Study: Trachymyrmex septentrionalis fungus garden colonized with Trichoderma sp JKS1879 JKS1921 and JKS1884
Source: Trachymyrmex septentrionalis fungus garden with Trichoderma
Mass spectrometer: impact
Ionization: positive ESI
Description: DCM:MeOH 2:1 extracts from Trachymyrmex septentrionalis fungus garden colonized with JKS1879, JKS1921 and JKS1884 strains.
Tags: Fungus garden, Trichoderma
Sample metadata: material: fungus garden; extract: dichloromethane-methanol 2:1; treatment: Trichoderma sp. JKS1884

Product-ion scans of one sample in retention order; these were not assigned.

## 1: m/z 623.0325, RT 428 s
287.9493 : 47; 289.9435 : 76; 290.9280 : 43; 291.9373 : 41; 331.9522 : 139
333.9479 : 50; 351.9630 : 92; 353.9555 : 49; 373.9644 : 43; 393.9705 : 244
395.9668 : 45; 413.9749 : 169; 415.9716 : 160; 455.9871 : 242; 457.9820 : 68
475.9931 : 206; 477.9879 : 406; 478.9904 : 43; 540.0042 : 989; 541.0046 : 119
558.0159 : 346; 623.0303 : 999

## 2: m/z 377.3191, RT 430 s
107.0905 : 55; 121.1052 : 36; 135.1219 : 34; 142.0808 : 87; 149.1356 : 134
155.0889 : 36; 157.1038 : 999; 158.1074 : 121; 159.1196 : 579; 160.1232 : 55
171.1189 : 104; 173.1334 : 28; 183.1187 : 25; 185.1318 : 30; 197.1331 : 61
211.1486 : 38; 225.1638 : 25; 237.1647 : 29; 251.1801 : 57; 252.1869 : 29
253.1951 : 58; 377.3187 : 539

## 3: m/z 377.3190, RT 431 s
107.0898 : 55; 121.1052 : 36; 135.1205 : 26; 142.0816 : 78; 149.1354 : 155
155.0906 : 33; 157.1039 : 999; 158.1062 : 113; 159.1197 : 511; 160.1208 : 61
171.1181 : 91; 173.1328 : 27; 183.1186 : 40; 185.1335 : 31; 195.1184 : 35
197.1352 : 75; 223.1478 : 25; 237.1655 : 61; 251.1823 : 40; 252.1905 : 29
253.1929 : 35; 377.3184 : 488

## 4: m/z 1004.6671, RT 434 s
137.0721 : 50; 149.0627 : 50; 192.1539 : 59; 206.9517 : 58; 233.0749 : 62
248.2062 : 58; 249.1150 : 65; 277.2201 : 49; 310.1247 : 54; 320.1114 : 50
333.2008 : 57; 335.2127 : 95; 380.2843 : 59; 471.1334 : 49; 491.3508 : 51
667.4717 : 54; 758.5151 : 97; 759.5103 : 57; 847.5194 : 52; 955.6622 : 55
965.0848 : 50; 1004.6716 : 999

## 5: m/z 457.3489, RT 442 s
107.0897 : 10; 149.0972 : 15; 149.1336 : 32; 165.0912 : 130; 173.0949 : 12
177.0928 : 16; 189.1301 : 11; 190.0971 : 11; 191.1056 : 33; 199.1071 : 17
201.1263 : 16; 203.1093 : 23; 205.1239 : 18; 219.1430 : 15; 261.1307 : 11
269.2294 : 13; 283.1611 : 12; 315.2346 : 27; 413.3347 : 10; 438.3362 : 11
455.3575 : 30; 457.3502 : 999

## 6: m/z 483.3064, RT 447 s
147.1158 : 21; 165.0888 : 16; 169.1570 : 16; 183.1434 : 16; 256.3074 : 21
295.2524 : 21; 344.3109 : 19; 355.2260 : 89; 356.2282 : 42; 357.2389 : 513
358.2425 : 175; 359.2489 : 26; 371.4484 : 16; 375.2535 : 22; 438.2616 : 16
465.3291 : 19; 466.3199 : 18; 466.3541 : 21; 480.5497 : 101; 481.2874 : 158
481.5505 : 111; 483.3069 : 999

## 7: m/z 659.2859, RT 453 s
95.0927 : 38; 111.0868 : 40; 151.0423 : 60; 184.0752 : 46; 188.1129 : 34
189.1629 : 51; 227.1718 : 44; 235.0938 : 37; 309.7124 : 37; 335.3327 : 33
340.1171 : 36; 347.1825 : 34; 347.2567 : 50; 363.2160 : 62; 391.1627 : 38
416.2373 : 33; 527.1852 : 33; 582.2550 : 40; 583.2302 : 36; 618.3795 : 36
657.5474 : 34; 659.2878 : 999

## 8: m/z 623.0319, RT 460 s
287.9494 : 40; 289.9428 : 52; 290.9269 : 40; 331.9532 : 99; 333.9494 : 37
351.9598 : 57; 393.9703 : 170; 413.9764 : 110; 415.9703 : 129; 455.9863 : 175
457.9807 : 58; 475.9922 : 198; 477.9872 : 324; 478.9839 : 41; 540.0051 : 914
541.0079 : 100; 558.0161 : 302; 623.0314 : 999

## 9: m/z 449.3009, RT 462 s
97.0706 : 42; 107.0926 : 57; 122.0379 : 47; 133.1013 : 52; 144.0730 : 40
174.1345 : 42; 175.1135 : 44; 185.1347 : 36; 191.1049 : 44; 199.1548 : 64
201.1637 : 54; 230.0880 : 44; 239.1853 : 36; 250.1317 : 38; 266.1750 : 36
287.2736 : 37; 325.2135 : 53; 325.2421 : 45; 341.2462 : 50; 433.3016 : 58
447.2897 : 126; 449.2995 : 999

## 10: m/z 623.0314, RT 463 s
289.9420 : 57; 331.9532 : 107; 333.9474 : 37; 351.9603 : 71; 353.9534 : 44
393.9706 : 214; 395.9651 : 37; 413.9745 : 115; 415.9717 : 117; 455.9873 : 169
457.9813 : 61; 475.9933 : 185; 477.9890 : 364; 478.9851 : 40; 540.0054 : 941
541.0083 : 114; 558.0165 : 291; 559.0166 : 36; 623.0328 : 999

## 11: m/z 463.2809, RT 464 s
163.1119 : 13; 299.0615 : 12; 355.1725 : 15; 355.2233 : 476; 356.2267 : 163
357.2383 : 18; 373.2361 : 36; 374.2291 : 10; 461.3508 : 11; 463.2794 : 999

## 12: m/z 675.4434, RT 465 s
151.1508 : 38; 184.0772 : 117; 207.0982 : 360; 208.1196 : 41; 219.0986 : 173
219.1384 : 40; 247.1309 : 184; 249.1115 : 144; 250.1049 : 40; 251.0896 : 999
251.1252 : 168; 252.0959 : 131; 253.1166 : 42; 261.1466 : 49; 265.1031 : 89
267.1131 : 40; 347.1709 : 60; 363.2132 : 125; 447.3190 : 60; 463.2956 : 51
673.4584 : 44; 675.4341 : 52

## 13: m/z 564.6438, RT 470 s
142.0896 : 10; 149.1330 : 11; 228.0912 : 8; 256.3047 : 10; 259.2029 : 9
265.2492 : 8; 281.2972 : 8; 282.2852 : 13; 283.2692 : 8; 284.3243 : 9
285.3361 : 10; 312.3596 : 13; 341.3885 : 9; 437.3607 : 8; 475.2562 : 14
492.2129 : 12; 503.2418 : 18; 505.2632 : 8; 521.2505 : 11; 538.2455 : 9
548.5815 : 11; 564.6422 : 999

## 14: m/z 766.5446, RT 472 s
184.0735 : 36; 317.2476 : 5; 586.4841 : 8; 604.4887 : 6; 766.5451 : 999

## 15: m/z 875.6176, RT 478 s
184.0756 : 48; 262.0552 : 21; 325.2175 : 24; 335.2086 : 25; 375.3049 : 60
376.3065 : 38; 437.2105 : 22; 449.3007 : 999; 450.3061 : 251; 451.3153 : 81
452.3219 : 22; 453.3102 : 22; 453.3332 : 33; 465.3355 : 80; 466.3315 : 39
467.3100 : 133; 468.3105 : 32; 743.4455 : 21; 873.5999 : 22

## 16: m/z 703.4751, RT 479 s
184.0752 : 360; 195.0950 : 314; 211.0569 : 602; 223.1304 : 999; 247.1338 : 406
267.1193 : 335; 303.1612 : 545; 317.2055 : 330; 319.1497 : 314; 335.2190 : 731
362.1717 : 331; 391.2430 : 467; 433.2566 : 410; 445.2614 : 477; 463.2668 : 786
475.2668 : 575; 487.2702 : 318; 502.3611 : 485; 527.2971 : 869; 597.3776 : 572
615.3823 : 946; 616.3893 : 387

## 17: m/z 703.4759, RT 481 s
124.0908 : 225; 138.0959 : 157; 184.0749 : 155; 207.1017 : 407; 211.0592 : 196
247.1701 : 167; 263.1263 : 215; 317.2066 : 149; 335.2179 : 225; 391.2442 : 196
407.2328 : 176; 423.2364 : 225; 445.2500 : 213; 446.2662 : 260; 463.2633 : 415
487.2650 : 999; 488.2721 : 358; 557.3461 : 416; 575.3608 : 471; 576.3587 : 193
597.3790 : 151; 615.3920 : 284

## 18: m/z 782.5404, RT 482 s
184.0758 : 273; 320.2548 : 28; 384.1615 : 77; 598.3577 : 29; 612.3754 : 55
638.3876 : 999; 639.3900 : 332; 640.3944 : 79; 750.5141 : 44; 764.5289 : 72
765.5317 : 35; 782.5370 : 140

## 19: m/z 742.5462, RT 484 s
95.0923 : 128; 123.1163 : 135; 133.1039 : 153; 135.1220 : 188; 138.0966 : 386
155.1798 : 135; 205.1969 : 226; 247.2402 : 291; 254.2469 : 313; 259.2427 : 418
272.2582 : 691; 273.2195 : 176; 276.2675 : 999; 277.2505 : 211; 282.2793 : 337
290.2492 : 363; 294.2779 : 873; 392.3187 : 136; 530.4952 : 218; 548.5038 : 302
566.5128 : 625; 603.5318 : 157

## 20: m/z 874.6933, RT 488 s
125.1357 : 26; 149.1355 : 20; 159.1187 : 20; 161.1373 : 21; 175.1136 : 35
191.1094 : 51; 269.1889 : 27; 377.3193 : 999; 378.3224 : 254; 379.3252 : 38
393.3125 : 45; 395.3272 : 69; 396.3342 : 30; 411.3240 : 24; 429.3348 : 30
451.3173 : 220

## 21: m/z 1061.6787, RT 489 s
333.2038 : 130; 335.2207 : 94; 431.2433 : 97; 461.2461 : 91; 587.3564 : 108
589.3360 : 135; 629.3765 : 134; 643.3734 : 111; 699.4478 : 101; 715.4446 : 92
755.4647 : 125; 813.4830 : 138; 814.4839 : 102; 881.5749 : 90; 883.5561 : 96
901.5635 : 206; 902.5671 : 87; 933.5717 : 89; 973.5865 : 501; 974.5926 : 335
975.5862 : 89; 1061.6749 : 999

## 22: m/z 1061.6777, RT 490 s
333.2021 : 113; 571.3629 : 88; 603.3518 : 100; 627.3739 : 110; 629.3630 : 144
643.3761 : 112; 741.4550 : 129; 755.4662 : 220; 756.4727 : 106; 771.4660 : 95
811.4963 : 107; 813.4785 : 202; 814.4811 : 127; 827.4910 : 98; 883.5608 : 91
901.5632 : 200; 902.5666 : 126; 933.5590 : 92; 973.5914 : 598; 974.5912 : 386
975.5964 : 119; 1061.6809 : 999

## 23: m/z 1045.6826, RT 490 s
317.2090 : 127; 333.2009 : 181; 335.2120 : 178; 447.2385 : 124; 461.2463 : 173
549.3345 : 131; 561.3417 : 128; 575.3486 : 141; 629.3665 : 177; 643.3787 : 124
645.3851 : 138; 733.4576 : 137; 773.4911 : 187; 785.4826 : 213; 797.4873 : 190
867.5782 : 140; 885.5699 : 183; 918.5712 : 148; 957.5908 : 665; 958.5994 : 323
1043.6702 : 267; 1045.6880 : 999

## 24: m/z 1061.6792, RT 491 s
333.2032 : 188; 557.3406 : 127; 571.3357 : 131; 573.3344 : 141; 585.3350 : 128
587.3534 : 132; 589.3322 : 234; 603.3461 : 137; 629.3644 : 169; 643.3737 : 165
715.4448 : 190; 731.4738 : 150; 741.4512 : 139; 753.4645 : 145; 755.4655 : 210
756.4719 : 122; 773.4457 : 158; 901.5619 : 225; 933.5566 : 181; 973.5946 : 344
974.5917 : 215; 1061.6807 : 999

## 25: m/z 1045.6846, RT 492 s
207.1004 : 89; 405.2292 : 88; 443.2360 : 106; 589.3356 : 99; 603.3566 : 81
629.3740 : 93; 683.4526 : 81; 717.4365 : 90; 741.4508 : 89; 797.4783 : 119
811.4952 : 90; 812.4963 : 96; 829.4788 : 85; 865.5637 : 82; 883.5844 : 92
885.5605 : 160; 899.5862 : 85; 917.5637 : 115; 957.5886 : 419; 958.5922 : 249
1043.6741 : 168; 1045.6821 : 999

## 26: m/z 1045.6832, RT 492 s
333.2014 : 66; 573.4888 : 79; 701.4597 : 62; 725.4543 : 75; 739.4748 : 86
741.4566 : 67; 755.4731 : 101; 773.4776 : 84; 797.4852 : 108; 811.5016 : 75
851.5581 : 63; 867.5705 : 85; 883.5938 : 66; 885.5719 : 181; 886.5762 : 105
899.5831 : 79; 917.5624 : 89; 957.5944 : 407; 958.5938 : 213; 959.6047 : 86
1043.6719 : 95; 1045.6837 : 999

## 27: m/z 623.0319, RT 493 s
287.9467 : 37; 289.9439 : 44; 291.9388 : 38; 331.9536 : 98; 333.9479 : 40
351.9590 : 68; 353.9547 : 52; 393.9706 : 180; 395.9639 : 40; 413.9763 : 138
415.9711 : 129; 455.9865 : 158; 457.9843 : 65; 475.9936 : 227; 477.9888 : 372
478.9880 : 43; 540.0056 : 999; 541.0099 : 117; 558.0171 : 300; 559.0179 : 43
623.0323 : 970

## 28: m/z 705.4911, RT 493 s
184.0747 : 236; 207.1030 : 252; 211.0596 : 147; 223.1314 : 177; 263.1271 : 291
335.1439 : 186; 335.2174 : 155; 391.2449 : 163; 423.2347 : 243; 435.2361 : 209
446.2613 : 142; 463.2639 : 598; 464.2723 : 155; 475.2675 : 143; 487.2675 : 999
488.2688 : 239; 557.3437 : 323; 575.3552 : 631; 576.3602 : 193; 577.3669 : 176
617.4004 : 498; 618.4028 : 171

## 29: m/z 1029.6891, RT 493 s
335.2211 : 163; 549.3311 : 104; 575.5028 : 525; 576.5024 : 223; 755.4689 : 142
757.4907 : 119; 797.4902 : 163; 851.5001 : 119; 867.5927 : 147; 869.5726 : 192
883.5845 : 143; 885.5708 : 124; 901.5676 : 114; 939.5768 : 228; 940.5746 : 207
941.6022 : 379; 942.5945 : 250; 943.6021 : 110; 1025.6569 : 128; 1026.6740 : 105
1027.6786 : 529; 1029.6871 : 999

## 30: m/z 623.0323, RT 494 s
269.9358 : 45; 287.9470 : 50; 289.9449 : 65; 290.9256 : 41; 331.9542 : 123
333.9460 : 46; 351.9615 : 93; 353.9556 : 56; 393.9699 : 244; 395.9633 : 41
413.9748 : 156; 415.9717 : 161; 455.9879 : 194; 457.9818 : 72; 463.3367 : 41
475.9926 : 258; 477.9883 : 415; 478.9880 : 50; 540.0057 : 999; 541.0089 : 120
558.0184 : 326; 623.0314 : 949
